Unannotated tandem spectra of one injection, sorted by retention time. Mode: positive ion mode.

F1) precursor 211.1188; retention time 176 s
mz & norm. int. % \\
211.119 & 100 \\
138.092 & 62 \\
154.041 & 55 \\
70.014 & 46 \\
114.051 & 41 \\
183.121 & 32 \\
98.016 & 32 \\
155.121 & 12 \\
166.092 & 9 \\
71.994 & 9 \\
153.033 & 8 \\
127.049 & 7 \\
194.091 & 6 \\
86.050 & 6 \\
110.019 & 5 \\
139.095 & 5 \\
184.124 & 4 \\
209.102 & 4 \\

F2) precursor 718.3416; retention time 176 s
mz & norm. int. % \\
718.344 & 100 \\
110.030 & 31 \\
457.152 & 26 \\
116.030 & 24 \\
245.057 & 21 \\
253.109 & 20 \\
586.200 & 18 \\
660.810 & 17 \\
189.059 & 14 \\
211.119 & 13 \\
244.107 & 13 \\
102.012 & 12 \\
155.048 & 12 \\
129.065 & 11 \\
213.099 & 11 \\
716.358 & 11 \\
715.368 & 10 \\
661.310 & 10 \\

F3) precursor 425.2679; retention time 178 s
mz & norm. int. % \\
211.119 & 100 \\
169.103 & 87 \\
183.121 & 69 \\
197.102 & 50 \\
116.030 & 26 \\
70.014 & 20 \\
310.198 & 18 \\
212.122 & 17 \\
215.115 & 14 \\
86.049 & 11 \\
312.178 & 10 \\
170.106 & 9 \\
184.124 & 8 \\
425.268 & 8 \\
198.104 & 6 \\
126.016 & 6 \\
98.016 & 5 \\
311.201 & 4 \\

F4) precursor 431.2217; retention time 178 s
mz & norm. int. % \\
141.067 & 100 \\
169.067 & 81 \\
217.109 & 56 \\
120.041 & 51 \\
116.030 & 37 \\
155.085 & 25 \\
70.014 & 25 \\
263.120 & 22 \\
245.107 & 18 \\
86.050 & 18 \\
213.098 & 15 \\
129.066 & 14 \\
157.065 & 12 \\
84.034 & 11 \\
316.152 & 11 \\
226.095 & 10 \\
345.122 & 10 \\
183.120 & 9 \\

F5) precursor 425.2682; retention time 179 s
mz & norm. int. % \\
211.119 & 100 \\
169.103 & 94 \\
183.121 & 71 \\
197.102 & 54 \\
116.030 & 30 \\
70.014 & 23 \\
310.198 & 16 \\
212.123 & 16 \\
215.115 & 14 \\
86.049 & 13 \\
312.178 & 11 \\
170.106 & 10 \\
184.124 & 9 \\
425.270 & 7 \\
126.017 & 6 \\
198.105 & 6 \\
98.016 & 6 \\
72.030 & 4 \\

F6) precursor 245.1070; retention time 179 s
mz & norm. int. % \\
154.041 & 100 \\
120.041 & 42 \\
172.082 & 14 \\
70.014 & 12 \\
153.033 & 11 \\
245.108 & 8 \\
217.110 & 8 \\
155.044 & 8 \\
103.012 & 6 \\
98.016 & 6 \\
121.045 & 4 \\
148.042 & 4 \\
131.012 & 3 \\
126.041 & 3 \\
125.032 & 3 \\
137.035 & 3 \\
111.986 & 3 \\
173.084 & 2 \\

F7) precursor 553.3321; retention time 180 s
mz & norm. int. % \\
229.132 & 100 \\
212.078 & 40 \\
553.333 & 28 \\
325.173 & 24 \\
440.244 & 21 \\
211.119 & 16 \\
183.121 & 15 \\
309.131 & 15 \\
343.186 & 13 \\
230.135 & 12 \\
326.159 & 12 \\
70.014 & 11 \\
184.080 & 10 \\
308.146 & 7 \\
195.050 & 7 \\
441.247 & 6 \\
86.049 & 6 \\
167.051 & 6 \\

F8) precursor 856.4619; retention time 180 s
mz & norm. int. % \\
213.099 & 100 \\
434.197 & 100 \\
644.343 & 58 \\
226.096 & 53 \\
531.254 & 41 \\
616.346 & 34 \\
436.249 & 30 \\
406.200 & 25 \\
435.199 & 25 \\
645.344 & 23 \\
323.158 & 19 \\
408.254 & 15 \\
423.253 & 14 \\
183.121 & 13 \\
214.101 & 12 \\
532.255 & 12 \\
115.046 & 11 \\
617.347 & 10 \\

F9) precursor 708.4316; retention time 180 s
mz & norm. int. % \\
213.098 & 100 \\
397.236 & 99 \\
496.310 & 87 \\
298.160 & 63 \\
398.238 & 25 \\
497.311 & 24 \\
197.102 & 23 \\
296.181 & 22 \\
199.081 & 19 \\
369.240 & 18 \\
708.429 & 17 \\
468.313 & 15 \\
169.104 & 14 \\
478.297 & 13 \\
214.101 & 13 \\
312.177 & 12 \\
299.164 & 11 \\
70.014 & 10 \\

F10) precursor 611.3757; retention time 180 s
mz & norm. int. % \\
298.160 & 100 \\
397.236 & 90 \\
496.309 & 43 \\
199.081 & 41 \\
296.181 & 26 \\
398.239 & 22 \\
197.101 & 22 \\
369.239 & 22 \\
299.163 & 18 \\
171.082 & 18 \\
169.103 & 14 \\
611.374 & 13 \\
280.149 & 13 \\
199.117 & 12 \\
215.115 & 11 \\
116.030 & 11 \\
468.313 & 10 \\
497.310 & 10 \\

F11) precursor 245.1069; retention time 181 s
mz & norm. int. % \\
154.040 & 100 \\
120.041 & 56 \\
159.059 & 19 \\
172.082 & 16 \\
153.032 & 14 \\
146.026 & 14 \\
70.014 & 14 \\
188.042 & 11 \\
245.108 & 10 \\
155.045 & 9 \\
132.044 & 8 \\
130.028 & 7 \\
103.011 & 7 \\
217.111 & 7 \\
98.015 & 6 \\
118.026 & 5 \\
170.030 & 5 \\
131.012 & 4 \\

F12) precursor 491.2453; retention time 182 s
mz & norm. int. % \\
344.169 & 100 \\
245.107 & 90 \\
227.080 & 82 \\
199.081 & 72 \\
120.041 & 66 \\
229.095 & 52 \\
217.109 & 44 \\
70.014 & 35 \\
491.246 & 23 \\
247.107 & 20 \\
345.173 & 19 \\
183.083 & 18 \\
246.110 & 14 \\
188.043 & 14 \\
201.076 & 14 \\
374.161 & 14 \\
183.120 & 13 \\
228.083 & 10 \\

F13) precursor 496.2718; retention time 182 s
mz & norm. int. % \\
183.120 & 100 \\
266.095 & 96 \\
351.191 & 94 \\
70.014 & 37 \\
183.048 & 19 \\
352.194 & 18 \\
267.098 & 17 \\
238.097 & 16 \\
184.124 & 13 \\
211.120 & 11 \\
169.030 & 8 \\
379.188 & 8 \\
120.041 & 7 \\
129.065 & 6 \\
86.049 & 6 \\
328.209 & 6 \\
155.049 & 5 \\
115.046 & 4 \\

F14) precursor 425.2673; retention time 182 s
mz & norm. int. % \\
169.103 & 100 \\
211.119 & 62 \\
197.102 & 54 \\
183.121 & 44 \\
70.014 & 32 \\
86.049 & 28 \\
116.030 & 27 \\
120.041 & 17 \\
310.199 & 15 \\
110.030 & 14 \\
314.193 & 12 \\
215.114 & 11 \\
129.065 & 11 \\
72.030 & 9 \\
170.106 & 8 \\
212.121 & 8 \\
213.099 & 8 \\
198.104 & 8 \\

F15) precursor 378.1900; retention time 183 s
mz & norm. int. % \\
229.132 & 100 \\
212.078 & 75 \\
70.014 & 50 \\
86.049 & 48 \\
167.051 & 46 \\
184.080 & 33 \\
203.040 & 29 \\
157.028 & 28 \\
175.041 & 25 \\
309.129 & 25 \\
316.137 & 15 \\
183.120 & 15 \\
230.135 & 15 \\
195.050 & 13 \\
201.097 & 12 \\
213.083 & 10 \\
300.104 & 10 \\
239.117 & 10 \\

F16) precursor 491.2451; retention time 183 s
mz & norm. int. % \\
245.107 & 100 \\
344.169 & 40 \\
227.080 & 40 \\
199.081 & 34 \\
120.042 & 33 \\
229.096 & 25 \\
217.110 & 21 \\
246.110 & 18 \\
70.014 & 17 \\
491.246 & 10 \\
247.109 & 9 \\
183.121 & 9 \\
345.173 & 8 \\
183.084 & 8 \\
201.077 & 7 \\
136.040 & 7 \\
188.042 & 6 \\
228.082 & 6 \\

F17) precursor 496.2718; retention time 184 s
mz & norm. int. % \\
183.121 & 100 \\
266.095 & 80 \\
351.191 & 71 \\
70.014 & 41 \\
352.194 & 18 \\
129.065 & 17 \\
155.048 & 17 \\
183.048 & 17 \\
211.119 & 16 \\
267.096 & 16 \\
120.040 & 14 \\
86.050 & 13 \\
110.029 & 13 \\
184.124 & 13 \\
238.096 & 11 \\
116.030 & 9 \\
213.098 & 9 \\
197.101 & 7 \\

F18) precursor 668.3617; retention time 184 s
mz & norm. int. % \\
229.132 & 100 \\
212.078 & 57 \\
440.243 & 48 \\
441.247 & 13 \\
201.097 & 12 \\
230.135 & 12 \\
184.080 & 10 \\
343.184 & 8 \\
309.132 & 7 \\
326.158 & 7 \\
70.014 & 7 \\
213.082 & 6 \\
195.050 & 6 \\
167.051 & 5 \\
423.218 & 5 \\
229.096 & 4 \\
264.115 & 3 \\
129.065 & 3 \\

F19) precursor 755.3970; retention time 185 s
mz & norm. int. % \\
229.132 & 100 \\
440.244 & 82 \\
212.078 & 65 \\
441.246 & 20 \\
184.080 & 12 \\
230.136 & 12 \\
755.396 & 11 \\
527.243 & 11 \\
343.185 & 8 \\
86.049 & 8 \\
316.135 & 8 \\
213.082 & 7 \\
413.197 & 7 \\
309.134 & 6 \\
167.051 & 6 \\
423.217 & 5 \\
70.014 & 5 \\
195.050 & 5 \\

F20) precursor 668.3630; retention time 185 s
mz & norm. int. % \\
229.132 & 100 \\
212.078 & 59 \\
440.243 & 48 \\
230.135 & 15 \\
441.247 & 12 \\
201.097 & 12 \\
184.080 & 10 \\
70.014 & 8 \\
343.184 & 7 \\
213.084 & 7 \\
326.157 & 7 \\
167.050 & 6 \\
423.217 & 6 \\
309.132 & 6 \\
86.049 & 5 \\
183.120 & 5 \\
195.048 & 5 \\
129.064 & 5 \\

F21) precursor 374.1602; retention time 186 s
mz & norm. int. % \\
120.041 & 100 \\
116.030 & 68 \\
231.090 & 39 \\
70.014 & 19 \\
121.045 & 13 \\
83.996 & 12 \\
186.063 & 11 \\
156.070 & 9 \\
132.044 & 8 \\
232.094 & 7 \\
128.032 & 6 \\
201.110 & 6 \\
86.050 & 6 \\
129.065 & 6 \\
169.102 & 5 \\
117.033 & 5 \\
167.052 & 4 \\
84.033 & 4 \\

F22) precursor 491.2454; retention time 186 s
mz & norm. int. % \\
245.107 & 100 \\
246.111 & 19 \\
120.042 & 15 \\
217.109 & 7 \\
70.014 & 5 \\
154.041 & 4 \\
247.111 & 2 \\
344.169 & 2 \\

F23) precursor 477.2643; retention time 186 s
mz & norm. int. % \\
155.085 & 100 \\
120.041 & 37 \\
110.055 & 34 \\
433.273 & 31 \\
84.034 & 27 \\
129.065 & 24 \\
146.062 & 22 \\
170.030 & 22 \\
305.170 & 19 \\
416.248 & 18 \\
110.030 & 16 \\
86.050 & 16 \\
127.086 & 16 \\
257.146 & 16 \\
116.030 & 15 \\
302.171 & 13 \\
187.081 & 12 \\
229.109 & 12 \\

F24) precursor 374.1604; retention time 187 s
mz & norm. int. % \\
120.041 & 100 \\
116.031 & 78 \\
231.090 & 46 \\
83.997 & 13 \\
70.014 & 13 \\
186.063 & 12 \\
86.049 & 11 \\
129.065 & 10 \\
156.069 & 9 \\
110.030 & 8 \\
121.044 & 8 \\
117.034 & 6 \\
213.100 & 6 \\
132.045 & 5 \\
161.076 & 4 \\
169.102 & 4 \\
229.129 & 4 \\
183.121 & 4 \\

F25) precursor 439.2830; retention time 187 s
mz & norm. int. % \\
183.120 & 100 \\
211.119 & 95 \\
116.030 & 37 \\
229.132 & 21 \\
70.014 & 16 \\
86.049 & 16 \\
326.194 & 14 \\
184.123 & 13 \\
212.123 & 12 \\
324.214 & 11 \\
197.102 & 9 \\
439.285 & 6 \\
98.016 & 4 \\
72.030 & 4 \\
126.016 & 4 \\
328.208 & 3 \\
327.199 & 3 \\
213.098 & 3 \\

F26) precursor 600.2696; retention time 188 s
mz & norm. int. % \\
86.050 & 100 \\
197.102 & 94 \\
338.121 & 91 \\
215.115 & 74 \\
102.012 & 68 \\
209.067 & 62 \\
155.048 & 60 \\
110.030 & 59 \\
181.070 & 58 \\
129.064 & 58 \\
116.030 & 54 \\
120.042 & 52 \\
229.131 & 42 \\
213.098 & 42 \\
226.097 & 40 \\
423.214 & 38 \\
189.059 & 38 \\
263.123 & 38 \\

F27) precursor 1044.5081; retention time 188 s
mz & norm. int. % \\
718.343 & 100 \\
327.153 & 54 \\
212.076 & 49 \\
719.349 & 41 \\
230.089 & 39 \\
946.494 & 37 \\
690.349 & 32 \\
244.109 & 32 \\
229.132 & 31 \\
523.255 & 30 \\
605.254 & 28 \\
439.282 & 28 \\
440.243 & 28 \\
116.031 & 26 \\
439.252 & 24 \\
1042.533 & 23 \\
929.445 & 22 \\
155.049 & 21 \\

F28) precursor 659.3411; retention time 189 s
mz & norm. int. % \\
344.169 & 100 \\
659.343 & 38 \\
227.080 & 35 \\
169.066 & 32 \\
141.067 & 19 \\
345.173 & 18 \\
199.081 & 15 \\
491.246 & 14 \\
120.041 & 12 \\
316.151 & 11 \\
229.095 & 10 \\
245.106 & 8 \\
247.108 & 7 \\
217.109 & 7 \\
298.138 & 6 \\
588.302 & 5 \\
326.158 & 5 \\
413.210 & 4 \\

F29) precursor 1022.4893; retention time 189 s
mz & norm. int. % \\
1022.490 & 100 \\
924.510 & 30 \\
496.272 & 22 \\
595.345 & 15 \\
925.513 & 13 \\
383.183 & 11 \\
397.198 & 10 \\
724.387 & 7 \\
497.277 & 7 \\
468.273 & 7 \\
284.108 & 7 \\
596.347 & 4 \\
926.514 & 4 \\
923.421 & 4 \\
567.352 & 4 \\
825.438 & 4 \\
793.413 & 3 \\
906.500 & 3 \\

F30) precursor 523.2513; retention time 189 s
mz & norm. int. % \\
217.109 & 100 \\
136.039 & 94 \\
233.106 & 79 \\
261.104 & 77 \\
245.107 & 60 \\
120.041 & 57 \\
263.120 & 52 \\
116.031 & 40 \\
70.014 & 27 \\
360.181 & 23 \\
408.184 & 21 \\
523.252 & 21 \\
218.113 & 14 \\
262.108 & 12 \\
234.109 & 12 \\
246.111 & 11 \\
197.102 & 10 \\
264.124 & 9 \\

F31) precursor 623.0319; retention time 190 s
mz & norm. int. % \\
623.032 & 100 \\
540.004 & 70 \\
558.015 & 25 \\
477.984 & 22 \\
475.990 & 15 \\
393.961 & 12 \\
455.982 & 12 \\
415.965 & 10 \\
541.008 & 9 \\
413.967 & 9 \\
289.927 & 5 \\
86.049 & 5 \\
331.940 & 5 \\
351.947 & 4 \\
213.098 & 4 \\
129.064 & 4 \\
298.160 & 4 \\
197.100 & 4 \\

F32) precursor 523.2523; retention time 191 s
mz & norm. int. % \\
217.109 & 100 \\
136.039 & 97 \\
233.106 & 75 \\
261.104 & 70 \\
245.108 & 59 \\
120.042 & 59 \\
263.120 & 50 \\
116.030 & 34 \\
70.014 & 27 \\
360.180 & 21 \\
408.183 & 21 \\
523.251 & 16 \\
218.113 & 15 \\
262.108 & 11 \\
246.110 & 10 \\
234.110 & 10 \\
137.043 & 10 \\
264.122 & 10 \\

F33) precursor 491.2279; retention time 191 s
mz & norm. int. % \\
217.110 & 100 \\
120.041 & 79 \\
376.159 & 76 \\
245.108 & 66 \\
263.120 & 56 \\
201.080 & 53 \\
104.010 & 52 \\
229.078 & 45 \\
116.030 & 40 \\
360.181 & 23 \\
70.014 & 22 \\
218.113 & 17 \\
491.227 & 16 \\
181.068 & 16 \\
377.163 & 14 \\
246.110 & 12 \\
328.152 & 11 \\
264.123 & 10 \\

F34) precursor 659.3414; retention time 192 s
mz & norm. int. % \\
344.169 & 100 \\
169.066 & 40 \\
227.080 & 38 \\
659.342 & 30 \\
141.067 & 21 \\
199.081 & 19 \\
345.173 & 19 \\
120.041 & 16 \\
491.245 & 14 \\
229.096 & 13 \\
316.151 & 10 \\
70.014 & 10 \\
245.106 & 9 \\
217.109 & 7 \\
247.107 & 7 \\
298.139 & 6 \\
326.156 & 5 \\
228.083 & 4 \\

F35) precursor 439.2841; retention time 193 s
mz & norm. int. % \\
183.121 & 100 \\
211.119 & 87 \\
116.030 & 30 \\
229.132 & 24 \\
86.049 & 22 \\
70.014 & 16 \\
184.124 & 12 \\
212.122 & 12 \\
326.194 & 11 \\
324.215 & 10 \\
129.065 & 5 \\
120.041 & 5 \\
84.033 & 4 \\
126.018 & 4 \\
439.288 & 4 \\
327.196 & 4 \\
169.102 & 3 \\
98.016 & 3 \\

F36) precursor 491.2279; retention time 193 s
mz & norm. int. % \\
217.109 & 100 \\
120.041 & 87 \\
376.158 & 71 \\
245.108 & 65 \\
104.010 & 54 \\
263.120 & 52 \\
201.079 & 50 \\
116.031 & 41 \\
229.078 & 40 \\
70.014 & 24 \\
360.180 & 21 \\
181.068 & 21 \\
377.161 & 19 \\
218.113 & 19 \\
86.050 & 18 \\
328.153 & 17 \\
129.064 & 15 \\
491.229 & 14 \\

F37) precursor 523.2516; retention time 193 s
mz & norm. int. % \\
136.040 & 100 \\
217.109 & 96 \\
120.041 & 89 \\
261.104 & 84 \\
233.107 & 78 \\
245.108 & 52 \\
263.121 & 47 \\
116.030 & 35 \\
70.014 & 34 \\
110.030 & 23 \\
360.179 & 22 \\
408.184 & 19 \\
129.064 & 17 \\
86.050 & 16 \\
262.109 & 14 \\
229.131 & 14 \\
218.112 & 14 \\
234.111 & 13 \\

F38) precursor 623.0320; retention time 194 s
mz & norm. int. % \\
623.033 & 100 \\
540.004 & 72 \\
477.984 & 27 \\
558.015 & 24 \\
475.989 & 14 \\
393.960 & 14 \\
455.982 & 13 \\
415.964 & 10 \\
541.007 & 9 \\
413.967 & 8 \\
155.049 & 6 \\
457.977 & 5 \\
331.940 & 5 \\
86.050 & 5 \\
289.927 & 5 \\
129.065 & 4 \\
120.041 & 4 \\
70.014 & 4 \\

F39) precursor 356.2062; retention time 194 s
mz & norm. int. % \\
197.102 & 100 \\
86.050 & 88 \\
129.028 & 40 \\
132.065 & 35 \\
83.997 & 27 \\
198.106 & 14 \\
112.071 & 6 \\
87.053 & 6 \\
110.030 & 5 \\
129.064 & 5 \\
134.062 & 5 \\
169.101 & 5 \\
116.031 & 5 \\
120.041 & 5 \\
130.030 & 5 \\
136.039 & 4 \\
70.014 & 4 \\
98.051 & 4 \\

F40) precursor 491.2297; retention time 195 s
mz & norm. int. % \\
120.042 & 100 \\
217.109 & 77 \\
376.160 & 51 \\
229.079 & 43 \\
86.050 & 39 \\
116.030 & 39 \\
263.120 & 37 \\
70.014 & 34 \\
201.081 & 34 \\
104.011 & 33 \\
245.107 & 26 \\
129.065 & 25 \\
360.180 & 21 \\
110.031 & 21 \\
229.132 & 21 \\
181.068 & 17 \\
170.030 & 16 \\
491.228 & 15 \\

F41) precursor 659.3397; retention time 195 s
mz & norm. int. % \\
344.169 & 100 \\
227.079 & 38 \\
659.342 & 32 \\
169.067 & 32 \\
120.040 & 31 \\
86.050 & 24 \\
129.065 & 21 \\
229.097 & 20 \\
70.014 & 20 \\
199.081 & 18 \\
229.133 & 17 \\
141.068 & 17 \\
110.030 & 17 \\
345.172 & 16 \\
213.097 & 16 \\
189.060 & 15 \\
197.101 & 13 \\
155.048 & 13 \\

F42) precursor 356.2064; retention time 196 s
mz & norm. int. % \\
86.049 & 100 \\
197.101 & 82 \\
129.029 & 39 \\
83.997 & 26 \\
132.066 & 25 \\
120.041 & 13 \\
116.032 & 13 \\
110.029 & 12 \\
198.108 & 9 \\
154.126 & 8 \\
70.015 & 8 \\
130.029 & 7 \\
85.001 & 7 \\
129.066 & 7 \\
84.032 & 6 \\
98.051 & 5 \\
69.018 & 5 \\
112.071 & 5 \\

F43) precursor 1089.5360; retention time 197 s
mz & norm. int. % \\
1089.540 & 100 \\
682.345 & 20 \\
772.406 & 16 \\
365.206 & 12 \\
681.362 & 11 \\
337.209 & 10 \\
683.349 & 7 \\
773.410 & 7 \\
318.114 & 6 \\
229.131 & 5 \\
562.264 & 4 \\
744.411 & 4 \\
984.486 & 4 \\
528.275 & 4 \\
829.426 & 4 \\
512.280 & 3 \\
830.418 & 3 \\
505.240 & 3 \\

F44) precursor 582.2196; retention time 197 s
mz & norm. int. % \\
245.071 & 100 \\
120.042 & 80 \\
281.096 & 50 \\
166.055 & 45 \\
235.087 & 42 \\
129.064 & 40 \\
86.050 & 39 \\
213.098 & 32 \\
203.057 & 26 \\
70.014 & 21 \\
183.121 & 20 \\
136.040 & 19 \\
110.030 & 19 \\
102.012 & 19 \\
173.062 & 18 \\
229.132 & 16 \\
116.031 & 16 \\
302.099 & 16 \\

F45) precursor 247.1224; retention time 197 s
mz & norm. int. % \\
120.042 & 100 \\
174.098 & 72 \\
103.011 & 17 \\
112.994 & 15 \\
105.027 & 12 \\
156.057 & 11 \\
91.008 & 11 \\
121.043 & 9 \\
154.041 & 9 \\
148.042 & 8 \\
118.027 & 7 \\
142.041 & 6 \\
219.128 & 6 \\
129.031 & 5 \\
247.124 & 5 \\
175.102 & 5 \\
84.034 & 5 \\
117.030 & 4 \\

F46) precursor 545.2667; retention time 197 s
mz & norm. int. % \\
318.116 & 100 \\
300.105 & 58 \\
317.134 & 52 \\
155.049 & 50 \\
337.211 & 45 \\
86.049 & 44 \\
120.042 & 39 \\
70.015 & 34 \\
229.133 & 32 \\
129.064 & 32 \\
212.080 & 29 \\
183.121 & 28 \\
221.053 & 24 \\
365.211 & 23 \\
261.104 & 21 \\
252.113 & 20 \\
136.039 & 19 \\
476.250 & 18 \\

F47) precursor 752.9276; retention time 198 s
mz & norm. int. % \\
215.115 & 100 \\
653.362 & 33 \\
453.239 & 30 \\
340.149 & 29 \\
638.349 & 22 \\
635.350 & 16 \\
316.170 & 13 \\
226.095 & 13 \\
654.368 & 12 \\
230.092 & 10 \\
229.132 & 9 \\
454.242 & 9 \\
216.116 & 8 \\
70.014 & 8 \\
636.341 & 8 \\
540.275 & 8 \\
425.242 & 7 \\
522.263 & 7 \\

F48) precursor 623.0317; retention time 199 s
mz & norm. int. % \\
623.032 & 100 \\
540.003 & 72 \\
477.984 & 28 \\
558.015 & 26 \\
393.961 & 14 \\
475.988 & 14 \\
455.980 & 11 \\
415.964 & 10 \\
413.968 & 9 \\
541.005 & 9 \\
351.948 & 6 \\
331.940 & 5 \\
120.042 & 5 \\
155.049 & 5 \\
353.943 & 4 \\
457.980 & 4 \\

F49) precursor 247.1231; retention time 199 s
mz & norm. int. % \\
120.041 & 100 \\
174.098 & 76 \\
112.993 & 23 \\
154.039 & 16 \\
175.098 & 14 \\
103.013 & 14 \\
156.058 & 13 \\
132.043 & 11 \\
121.043 & 9 \\
157.069 & 9 \\
86.051 & 9 \\
72.032 & 8 \\
108.872 & 8 \\
188.900 & 8 \\
117.031 & 8 \\
120.992 & 8 \\
169.055 & 7 \\
129.031 & 7 \\

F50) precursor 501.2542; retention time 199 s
mz & norm. int. % \\
230.091 & 100 \\
213.062 & 32 \\
120.041 & 29 \\
183.120 & 29 \\
337.209 & 27 \\
86.049 & 26 \\
155.048 & 23 \\
70.014 & 22 \\
231.095 & 21 \\
136.039 & 21 \\
116.030 & 20 \\
233.105 & 19 \\
215.115 & 16 \\
170.029 & 16 \\
229.132 & 16 \\
173.098 & 15 \\
365.205 & 15 \\
261.105 & 15 \\

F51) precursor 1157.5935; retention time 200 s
mz & norm. int. % \\
1157.592 & 100 \\
718.344 & 55 \\
440.243 & 38 \\
229.132 & 27 \\
719.346 & 23 \\
690.347 & 16 \\
605.256 & 15 \\
441.246 & 10 \\
929.445 & 10 \\
212.078 & 10 \\
700.335 & 6 \\
534.218 & 6 \\
720.354 & 6 \\
930.443 & 6 \\
691.352 & 6 \\
553.333 & 5 \\
587.246 & 5 \\
647.310 & 5 \\

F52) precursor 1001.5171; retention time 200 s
mz & norm. int. % \\
1001.517 & 100 \\
594.324 & 35 \\
365.206 & 15 \\
772.405 & 13 \\
230.090 & 11 \\
595.326 & 10 \\
337.210 & 10 \\
741.395 & 6 \\
773.411 & 5 \\
261.103 & 4 \\
229.132 & 4 \\
744.409 & 4 \\
984.490 & 3 \\
120.041 & 3 \\
233.105 & 3 \\
440.248 & 3 \\
528.275 & 3 \\
183.122 & 3 \\

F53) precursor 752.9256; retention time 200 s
mz & norm. int. % \\
215.114 & 100 \\
653.364 & 37 \\
638.351 & 26 \\
453.239 & 23 \\
340.147 & 21 \\
229.132 & 18 \\
635.352 & 16 \\
316.174 & 15 \\
654.360 & 15 \\
540.278 & 14 \\
226.095 & 12 \\
230.089 & 11 \\
216.117 & 11 \\
639.355 & 9 \\
86.048 & 9 \\
636.341 & 9 \\
244.106 & 9 \\
341.165 & 8 \\

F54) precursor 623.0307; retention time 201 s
mz & norm. int. % \\
623.032 & 100 \\
540.003 & 74 \\
477.985 & 28 \\
558.015 & 25 \\
475.989 & 14 \\
393.961 & 12 \\
455.980 & 11 \\
415.964 & 9 \\
413.968 & 8 \\
541.006 & 8 \\
331.939 & 7 \\
351.949 & 6 \\
229.132 & 5 \\
155.049 & 5 \\
120.041 & 4 \\
457.977 & 4 \\
86.049 & 4 \\
287.930 & 4 \\

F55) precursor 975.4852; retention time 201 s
mz & norm. int. % \\
975.484 & 100 \\
650.279 & 76 \\
326.193 & 70 \\
229.133 & 52 \\
860.420 & 48 \\
622.286 & 43 \\
653.365 & 37 \\
509.195 & 36 \\
600.349 & 35 \\
651.280 & 24 \\
215.115 & 22 \\
341.168 & 21 \\
327.198 & 19 \\
244.106 & 19 \\
213.099 & 19 \\
652.284 & 18 \\
230.087 & 17 \\
861.422 & 17 \\

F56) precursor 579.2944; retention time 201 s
mz & norm. int. % \\
229.132 & 100 \\
230.134 & 13 \\
309.128 & 13 \\
70.014 & 13 \\
534.217 & 12 \\
212.079 & 11 \\
120.042 & 9 \\
86.049 & 9 \\
213.098 & 8 \\
129.064 & 8 \\
141.066 & 7 \\
183.121 & 7 \\
167.052 & 6 \\
419.184 & 5 \\
401.169 & 5 \\
256.108 & 5 \\
116.030 & 5 \\
169.066 & 5 \\

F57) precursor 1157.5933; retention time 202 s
mz & norm. int. % \\
1157.594 & 100 \\
718.344 & 69 \\
440.243 & 50 \\
229.132 & 31 \\
719.347 & 24 \\
605.256 & 16 \\
690.346 & 15 \\
212.079 & 12 \\
929.445 & 11 \\
700.334 & 10 \\
534.215 & 9 \\
441.246 & 9 \\
691.347 & 7 \\
930.450 & 5 \\
720.349 & 5 \\
606.257 & 5 \\
647.306 & 5 \\
230.135 & 5 \\

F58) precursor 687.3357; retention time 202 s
mz & norm. int. % \\
229.132 & 100 \\
213.099 & 42 \\
440.244 & 21 \\
212.079 & 17 \\
217.057 & 17 \\
534.217 & 13 \\
70.014 & 11 \\
230.135 & 11 \\
633.862 & 8 \\
183.120 & 8 \\
86.050 & 8 \\
288.099 & 7 \\
189.061 & 6 \\
647.306 & 6 \\
211.120 & 6 \\
634.361 & 6 \\
120.041 & 6 \\
116.031 & 6 \\

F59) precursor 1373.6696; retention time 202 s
mz & norm. int. % \\
934.422 & 100 \\
440.244 & 72 \\
1373.672 & 65 \\
229.132 & 51 \\
935.423 & 46 \\
441.247 & 21 \\
821.341 & 18 \\
212.077 & 17 \\
917.414 & 17 \\
916.418 & 15 \\
553.331 & 14 \\
936.433 & 14 \\
534.219 & 14 \\
647.305 & 11 \\
822.336 & 11 \\
230.091 & 11 \\
1145.522 & 10 \\
423.214 & 8 \\

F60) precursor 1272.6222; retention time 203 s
mz & norm. int. % \\
440.243 & 100 \\
229.133 & 44 \\
833.375 & 38 \\
1272.618 & 27 \\
834.375 & 21 \\
441.246 & 19 \\
212.078 & 15 \\
815.365 & 10 \\
534.219 & 9 \\
805.380 & 8 \\
1044.470 & 7 \\
647.303 & 7 \\
720.288 & 7 \\
553.332 & 6 \\
230.091 & 6 \\
1086.559 & 5 \\
721.296 & 5 \\
816.365 & 5 \\

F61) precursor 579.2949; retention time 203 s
mz & norm. int. % \\
229.132 & 100 \\
86.049 & 19 \\
120.041 & 18 \\
70.014 & 17 \\
213.097 & 16 \\
136.040 & 15 \\
534.215 & 15 \\
230.135 & 14 \\
116.031 & 13 \\
167.051 & 13 \\
183.120 & 13 \\
129.064 & 12 \\
155.050 & 11 \\
212.078 & 10 \\
309.127 & 9 \\
141.067 & 9 \\
185.064 & 8 \\
170.030 & 7 \\

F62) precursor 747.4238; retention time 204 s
mz & norm. int. % \\
213.099 & 100 \\
633.858 & 39 \\
634.359 & 30 \\
200.114 & 18 \\
214.101 & 12 \\
634.863 & 11 \\
228.112 & 9 \\
229.131 & 7 \\
116.030 & 5 \\
635.364 & 4 \\
528.297 & 4 \\
120.041 & 4 \\
72.031 & 4 \\
230.089 & 3 \\
215.108 & 3 \\
312.179 & 3 \\
211.118 & 3 \\
183.121 & 3 \\

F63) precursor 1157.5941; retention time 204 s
mz & norm. int. % \\
1157.590 & 100 \\
718.345 & 67 \\
440.242 & 59 \\
229.133 & 49 \\
719.349 & 24 \\
605.252 & 20 \\
690.343 & 15 \\
213.097 & 14 \\
534.209 & 14 \\
244.109 & 14 \\
929.440 & 13 \\
86.048 & 13 \\
230.136 & 13 \\
441.245 & 13 \\
700.333 & 12 \\
120.041 & 11 \\
720.343 & 11 \\
212.077 & 10 \\

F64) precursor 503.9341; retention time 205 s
mz & norm. int. % \\
200.113 & 100 \\
213.099 & 35 \\
155.085 & 35 \\
70.014 & 35 \\
86.050 & 28 \\
141.066 & 25 \\
120.041 & 22 \\
116.031 & 21 \\
183.084 & 21 \\
129.064 & 17 \\
170.029 & 17 \\
228.111 & 14 \\
201.113 & 13 \\
241.098 & 13 \\
292.184 & 13 \\
451.235 & 12 \\
110.030 & 12 \\
201.100 & 11 \\

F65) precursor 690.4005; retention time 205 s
mz & norm. int. % \\
213.099 & 100 \\
633.859 & 27 \\
229.131 & 24 \\
183.120 & 20 \\
634.359 & 20 \\
211.120 & 18 \\
214.101 & 16 \\
70.013 & 14 \\
312.177 & 13 \\
690.400 & 13 \\
116.030 & 11 \\
634.862 & 9 \\
120.041 & 8 \\
86.050 & 7 \\
313.179 & 6 \\
129.064 & 6 \\
126.016 & 6 \\
197.103 & 5 \\

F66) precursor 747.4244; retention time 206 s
mz & norm. int. % \\
213.099 & 100 \\
633.858 & 31 \\
634.361 & 24 \\
200.113 & 19 \\
634.860 & 9 \\
214.102 & 9 \\
228.111 & 8 \\
229.130 & 5 \\
116.031 & 4 \\
527.795 & 3 \\
341.168 & 3 \\
120.042 & 3 \\
528.296 & 3 \\
70.014 & 3 \\
215.112 & 3 \\
478.259 & 3 \\
72.030 & 3 \\
86.050 & 3 \\

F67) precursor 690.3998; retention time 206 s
mz & norm. int. % \\
213.098 & 100 \\
633.861 & 24 \\
634.360 & 22 \\
229.131 & 15 \\
211.120 & 14 \\
214.102 & 14 \\
183.119 & 13 \\
690.402 & 11 \\
86.049 & 9 \\
116.030 & 9 \\
634.860 & 8 \\
70.015 & 7 \\
312.176 & 7 \\
197.104 & 6 \\
215.113 & 6 \\
244.108 & 5 \\
189.060 & 5 \\
120.042 & 4 \\

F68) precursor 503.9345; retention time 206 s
mz & norm. int. % \\
200.113 & 100 \\
213.099 & 46 \\
183.084 & 32 \\
201.099 & 30 \\
86.049 & 26 \\
70.014 & 26 \\
155.086 & 24 \\
141.069 & 22 \\
120.043 & 21 \\
116.030 & 17 \\
129.065 & 17 \\
183.122 & 14 \\
110.031 & 14 \\
170.028 & 12 \\
263.120 & 12 \\
241.093 & 9 \\
184.047 & 8 \\
461.284 & 8 \\

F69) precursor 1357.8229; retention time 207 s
mz & norm. int. % \\
1145.703 & 100 \\
1357.821 & 77 \\
1146.708 & 61 \\
229.132 & 35 \\
751.438 & 28 \\
1147.708 & 25 \\
1046.634 & 21 \\
1047.641 & 14 \\
230.089 & 10 \\
752.443 & 9 \\
360.181 & 9 \\
230.136 & 8 \\
213.097 & 8 \\
244.108 & 8 \\
947.571 & 8 \\
366.135 & 7 \\
326.192 & 7 \\
733.431 & 7 \\

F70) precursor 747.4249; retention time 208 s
mz & norm. int. % \\
213.098 & 100 \\
633.859 & 33 \\
634.360 & 25 \\
200.112 & 22 \\
214.101 & 20 \\
244.109 & 17 \\
634.865 & 10 \\
229.133 & 9 \\
86.050 & 8 \\
527.800 & 8 \\
70.014 & 7 \\
228.112 & 7 \\
744.402 & 6 \\
155.049 & 6 \\
197.100 & 5 \\
743.907 & 5 \\
120.041 & 5 \\
263.118 & 4 \\

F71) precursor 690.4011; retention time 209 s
mz & norm. int. % \\
213.099 & 100 \\
633.857 & 27 \\
229.133 & 21 \\
634.359 & 20 \\
183.121 & 20 \\
244.107 & 19 \\
211.119 & 19 \\
214.102 & 15 \\
86.049 & 15 \\
116.031 & 12 \\
690.398 & 10 \\
70.013 & 10 \\
215.113 & 9 \\
200.114 & 8 \\
229.094 & 8 \\
120.041 & 7 \\
312.178 & 7 \\
445.202 & 7 \\

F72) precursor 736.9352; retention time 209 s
mz & norm. int. % \\
213.099 & 100 \\
214.101 & 13 \\
337.210 & 11 \\
365.206 & 7 \\
638.354 & 6 \\
200.114 & 6 \\
116.031 & 5 \\
229.132 & 4 \\
312.177 & 4 \\
480.275 & 3 \\
183.121 & 3 \\
228.111 & 3 \\
70.014 & 3 \\
257.108 & 3 \\
120.040 & 3 \\
623.317 & 3 \\
308.181 & 3 \\
201.113 & 2 \\

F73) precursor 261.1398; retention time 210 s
mz & norm. int. % \\
120.042 & 100 \\
98.931 & 31 \\
134.960 & 25 \\
188.115 & 24 \\
116.945 & 17 \\
200.991 & 16 \\
152.975 & 14 \\
185.966 & 13 \\
103.010 & 11 \\
121.044 & 10 \\
132.043 & 9 \\
112.994 & 9 \\
105.027 & 9 \\
156.993 & 8 \\
114.003 & 8 \\
86.049 & 6 \\
182.979 & 6 \\
216.112 & 6 \\

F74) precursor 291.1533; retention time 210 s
mz & norm. int. % \\
178.057 & 100 \\
132.044 & 74 \\
120.041 & 54 \\
144.068 & 41 \\
86.050 & 24 \\
110.030 & 19 \\
105.028 & 18 \\
144.010 & 14 \\
179.060 & 13 \\
84.035 & 10 \\
133.047 & 10 \\
130.029 & 8 \\
194.980 & 7 \\
175.089 & 6 \\
119.032 & 6 \\
188.935 & 5 \\
112.046 & 5 \\
229.947 & 4 \\

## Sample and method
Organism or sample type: Xenorhabdus hominickii
Instrument: impact HD
Preparation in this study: Culture extracts by C18 SPE, resuspended in 80% methanol with amitriptyline standard; UltiMate 3000 UPLC, Kinetex C18 column (50x2.1 mm), Maxis Q-TOF, ESI positive, 5-100% acetonitrile gradient.
Setting: growth temperature 28 C
Medium: DSMZ medium 1
Extract: methanol
Strain: DSM 17903
Data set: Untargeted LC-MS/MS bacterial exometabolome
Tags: Natural products
